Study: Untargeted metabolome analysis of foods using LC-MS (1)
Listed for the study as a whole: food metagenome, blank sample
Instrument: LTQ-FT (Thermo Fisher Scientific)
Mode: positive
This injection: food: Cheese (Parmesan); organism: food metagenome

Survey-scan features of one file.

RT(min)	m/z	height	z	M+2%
46.43	1166.658	1.2e7	-	-
46.43	1166.889	1.1e7	-	-
46.43	940.739	1.1e7	-	-
46.43	940.940	1.1e7	-	-
46.43	940.537	8.1e6	-	-
46.43	941.141	7.9e6	-	-
46.43	941.345	5.4e6	2	-
46.43	933.722	4.9e6	-	-
46.43	814.448	4.9e6	-	-
46.43	933.521	4.6e6	-	-
46.43	651.758	4.4e6	-	-
46.43	933.320	3.4e6	-	-
46.43	940.335	3.0e6	-	-
46.43	933.923	3.0e6	-	-
46.43	814.196	2.9e6	2	-
46.43	778.102	2.8e6	3	-
46.43	778.269	2.6e6	-	-
46.43	652.159	2.4e6	-	-
46.43	934.123	2.1e6	-	-
46.43	769.778	1.6e6	-	-
46.51	1023.980	2.3e7	-	-
46.51	1023.786	1.9e7	-	-
46.51	1023.589	1.4e7	-	-
46.51	923.334	6.9e6	-	-
46.51	706.633	6.7e6	-	-
46.51	923.535	6.3e6	-	-
46.51	923.132	5.3e6	-	-
46.51	1006.375	5.3e6	-	-
46.51	1058.551	5.3e6	-	-
46.51	1006.576	5.1e6	-	-
46.51	706.383	4.9e6	2	-
46.51	923.735	4.2e6	-	-
46.51	1006.775	3.8e6	-	-
46.51	942.177	3.7e6	-	-
46.51	1154.156	3.4e6	-	-
46.51	1006.974	2.8e6	-	-
46.51	923.936	2.8e6	-	-
46.51	882.464	2.7e6	-	-
46.51	881.960	2.4e6	3	-
46.51	922.930	2.2e6	-	-
46.59	1024.371	1.1e7	-	-
46.67	731.408	1.7e7	3	-
46.67	549.059	7.0e6	-	-
46.67	548.808	5.9e6	2	-
46.67	549.560	2.2e6	-	-
46.67	741.430	1.8e6	-	-
46.83	961.020	2.1e6	-	-
46.89	1213.666	5.5e6	1	-
46.89	238.107	4.8e6	1	-
46.89	607.336	3.2e6	2	-
46.97	1083.318	1.1e7	2	-
46.97	1083.070	8.9e6	2	-
46.97	748.370	1.6e6	-	-
47.05	1054.809	6.8e6	-	-
47.05	1054.558	5.8e6	-	-
47.05	1055.310	3.7e6	-	-
47.13	1315.674	2.0e6	-	-
47.13	650.852	1.3e6	-	-
47.21	562.822	6.7e6	2	-
47.21	877.457	2.4e6	-	-
47.21	876.790	2.1e6	-	-
47.21	1125.637	2.0e6	-	-
47.29	572.345	3.6e6	1	-
47.29	974.148	2.2e6	-	-
47.36	1059.831	3.9e6	2	-
47.36	651.351	3.5e6	-	-
47.43	1059.581	3.7e6	1	-
47.43	1059.322	1.5e6	-	-
47.43	962.237	1.0e6	-	-
47.58	692.869	2.8e6	2	-
47.58	859.504	1.3e6	-	-
47.85	963.540	7.5e6	1	-
47.85	963.792	6.7e6	-	-
47.85	964.044	3.5e6	-	-
47.85	855.283	2.3e6	-	-
47.85	855.483	1.8e6	-	-
47.85	964.813	1.0e6	-	-
47.94	1109.605	2.6e6	1	-
47.94	896.504	1.6e6	-	-
48.02	946.030	1.2e7	-	-
48.02	941.037	6.3e6	2	-
48.08	795.476	3.2e6	2	-
48.22	1121.888	7.4e7	2	-
48.22	1121.638	5.8e7	2	-
48.22	897.712	5.6e7	-	-
48.22	897.913	5.0e7	-	-
48.22	897.512	4.3e7	1	-
48.22	898.113	3.9e7	-	-
48.22	1121.391	2.1e7	-	-
48.22	898.313	2.0e7	-	-
48.22	897.312	1.6e7	-	-
48.22	748.260	5.6e6	-	-
48.22	748.093	3.9e6	3	-
48.22	858.813	1.3e6	-	-
48.22	748.928	1.1e6	-	-
48.22	517.716	1.0e6	-	-
48.22	967.401	9.9e5	-	-
48.30	843.095	1.2e6	-	-
48.30	562.949	1.2e6	-	-
48.30	394.606	9.5e5	-	-
48.38	780.427	2.7e6	2	-
48.38	780.676	2.6e6	-	-
48.38	780.175	1.4e6	-	-
48.38	690.541	1.3e6	-	-
48.61	964.826	9.6e5	-	-
48.71	671.413	5.2e6	1	9
48.79	953.478	4.9e6	1	-
48.79	894.990	2.3e6	-	-
48.79	1191.980	1.3e6	-	-
48.79	477.242	1.1e6	2	-
48.86	768.417	1.3e7	-	-
48.86	768.166	1.3e7	2	-
48.86	767.915	7.5e6	1	-
48.86	894.488	5.2e6	-	-
48.86	894.234	5.0e6	-	-
48.86	898.809	2.7e6	3	-
48.86	1023.553	2.7e6	3	-
48.86	678.362	1.8e6	2	-
48.86	628.342	1.1e6	2	-
48.94	846.943	4.2e6	2	-
49.02	1138.871	1.7e6	-	-
49.11	1139.108	2.2e6	-	-
49.18	1139.618	1.0e6	-	-
49.26	1060.060	1.6e6	2	-
49.26	935.264	1.4e6	-	-
49.26	935.515	1.3e6	-	-
49.26	1060.815	1.2e6	-	-
49.26	1246.691	9.6e5	-	-
49.32	1060.312	2.0e6	1	-
49.55	897.968	4.2e6	2	-
49.55	693.839	1.2e6	2	-
49.55	598.981	1.1e6	-	-
49.70	891.480	3.8e6	2	-
49.70	1043.585	2.5e6	2	-
49.70	696.057	1.6e6	3	-
49.77	894.987	4.1e6	1	-
49.77	596.993	1.5e6	3	-
49.84	903.484	1.3e6	2	-
49.84	1208.328	1.1e6	-	-
49.92	703.082	2.1e6	3	-
49.92	296.149	1.2e6	-	-
50.00	1054.121	6.0e6	2	-
50.00	840.957	1.3e6	-	-
50.08	1022.575	9.9e6	3	-
50.08	1288.363	4.3e6	3	-
50.08	767.432	3.4e6	2	-
50.08	767.181	2.2e6	2	-
50.17	931.516	5.9e7	1	-
50.17	931.266	5.1e7	2	-
50.17	1241.016	3.1e7	3	-
50.17	932.018	2.7e7	-	-
50.17	931.016	2.3e7	-	-
50.17	967.025	7.9e6	-	-
50.17	966.773	6.4e6	2	-
50.17	967.524	3.8e6	-	-
50.17	745.413	3.6e6	-	-
50.17	745.615	3.5e6	-	-
50.17	745.213	3.2e6	-	-
50.17	966.524	3.0e6	-	-
50.17	745.815	1.7e6	-	-
50.17	745.011	1.4e6	-	-
50.25	935.768	1.2e6	-	-
50.25	935.523	1.1e6	2	-
50.33	986.563	4.6e6	2	-
50.33	1049.829	2.9e6	-	-
50.33	658.044	2.7e6	3	-
50.33	1049.576	1.9e6	2	-
50.33	1050.333	1.5e6	-	-
50.50	677.877	5.5e6	2	-
50.50	734.903	1.2e6	-	-
50.57	688.710	3.4e6	3	-
50.57	948.022	1.4e6	2	-
50.65	770.482	3.0e7	1	12
50.65	1017.054	7.1e6	2	-
50.65	1016.803	5.9e6	2	-
50.65	776.927	4.5e6	2	-
50.65	1016.553	2.4e6	-	-
50.65	386.246	1.9e6	2	-
50.73	1099.856	4.4e6	2	-
50.73	1099.602	3.4e6	2	-
50.73	995.295	1.6e6	1	-
50.73	995.045	1.4e6	2	-
50.73	1099.351	1.3e6	-	-
50.73	1078.095	1.2e6	-	-
50.73	1326.725	1.1e6	-	-
50.73	1077.843	9.9e5	2	-
50.89	968.584	3.5e6	1	15
50.89	1006.048	1.7e6	-	-
50.89	1005.798	1.3e6	2	-
50.89	1006.548	9.9e5	-	-
50.97	954.187	1.3e7	3	-
50.97	716.142	2.6e6	2	-
50.97	716.393	2.3e6	-	-
50.97	1431.286	2.1e6	1	-
50.97	715.892	1.6e6	1	-
51.22	1000.196	1.5e6	-	-
51.22	1000.528	1.3e6	-	-
51.30	1056.077	1.8e6	2	-
51.30	1056.327	1.8e6	-	-
51.30	1056.829	9.4e5	-	-
51.39	980.855	1.2e7	3	-
51.39	736.142	1.6e6	2	-
51.39	736.393	1.3e6	-	-
51.39	1471.786	1.2e6	-	-
51.55	914.505	3.2e6	3	-
51.55	1371.257	1.1e6	2	-
51.64	1052.549	4.1e6	1	21
51.64	526.777	1.7e6	2	-
51.72	1127.656	5.0e6	2	-
51.72	752.107	3.7e6	3	-
51.72	1163.176	1.3e6	2	-
51.80	791.446	5.3e6	2	-
51.80	885.829	2.1e6	3	-
51.96	1158.640	8.1e6	2	-
51.96	772.761	6.5e6	3	-
51.96	1167.154	1.5e6	2	-
52.29	810.436	1.1e7	3	-
52.29	1215.152	1.0e7	2	-
52.29	970.013	7.2e6	2	-
52.29	717.387	1.3e6	2	-
52.38	848.469	2.2e6	2	-
52.54	850.992	5.0e6	2	-
52.54	859.507	9.7e5	2	-
52.63	1101.621	1.0e7	2	-
52.63	734.748	7.6e6	3	-
52.63	1113.849	1.5e6	2	-
52.71	1110.133	2.9e6	2	-
52.71	1265.699	9.9e5	-	-
53.11	1026.552	2.1e6	2	-
53.34	809.487	4.4e6	2	-
53.34	1006.538	1.7e6	1	-
53.42	932.198	2.3e7	3	-
53.42	1397.803	4.4e6	2	-
53.42	937.874	2.5e6	3	-
53.42	699.650	2.4e6	2	-
53.42	699.901	2.3e6	-	-
53.50	1092.641	9.6e5	2	-
53.76	957.023	2.9e6	1	-
53.76	956.771	2.5e6	2	-
53.76	1275.032	1.9e6	3	-
53.76	1140.613	1.6e6	2	-
53.76	957.523	1.5e6	-	-
53.76	956.522	1.2e6	-	-
54.17	1342.399	4.4e6	-	-
54.17	1007.051	4.3e6	1	-
54.17	1342.099	3.8e6	-	-
54.17	1006.801	3.7e6	2	-
54.17	1342.706	3.6e6	-	-
54.17	1343.022	2.5e6	-	-
54.17	1007.552	2.5e6	-	-
54.17	1006.550	1.6e6	-	-
54.17	1348.075	1.3e6	-	-
54.17	1348.379	1.1e6	-	-
54.57	878.432	1.5e6	1	17
54.66	970.540	5.0e6	3	-
54.66	991.198	1.4e6	3	-
54.66	1455.308	1.0e6	2	-
54.82	1199.615	5.6e6	1	31
54.82	600.311	2.7e6	2	-
55.06	892.481	1.3e7	3	-
55.06	1338.225	1.2e7	2	-
55.31	643.346	1.6e6	2	-
55.75	832.444	2.4e6	2	-
56.25	863.414	1.3e6	2	-
57.16	1079.616	1.1e6	1	21
59.00	807.431	1.6e6	1	14
59.84	246.170	2.6e6	1	1
60.32	929.492	1.0e6	3	-
61.19	280.154	3.9e6	1	2
63.18	314.139	2.4e6	1	2
63.32	939.018	1.2e6	2	-
73.11	253.085	9.6e6	1	2
73.11	505.163	2.0e6	1	7
79.21	478.292	1.0e6	1	5
80.70	478.292	1.4e6	1	5
85.59	454.292	1.6e6	1	4
86.19	480.308	1.4e6	1	5
88.27	480.308	3.4e6	1	5
92.54	898.611	1.3e6	1	16
92.91	854.585	1.7e6	1	15
93.18	810.559	2.1e6	1	14
93.56	766.532	2.4e6	1	12
93.84	722.505	2.3e6	1	11
94.23	678.479	2.0e6	1	12
94.56	634.453	1.4e6	1	9
94.88	590.427	1.0e6	1	7
95.36	301.274	1.7e6	1	3
95.36	324.289	9.8e5	1	3
95.41	283.263	3.2e6	1	-
95.47	572.488	1.2e6	1	8
96.49	227.200	1.0e6	1	-
100.26	918.689	4.5e6	1	18
100.95	663.455	1.0e6	1	11
100.99	655.551	3.0e6	1	11
100.99	670.563	1.9e6	1	-
101.11	672.579	1.9e6	1	12
102.20	255.232	1.2e6	1	-
102.27	696.579	1.1e6	1	-
104.32	698.595	1.2e6	1	-
105.23	467.409	1.2e6	1	6
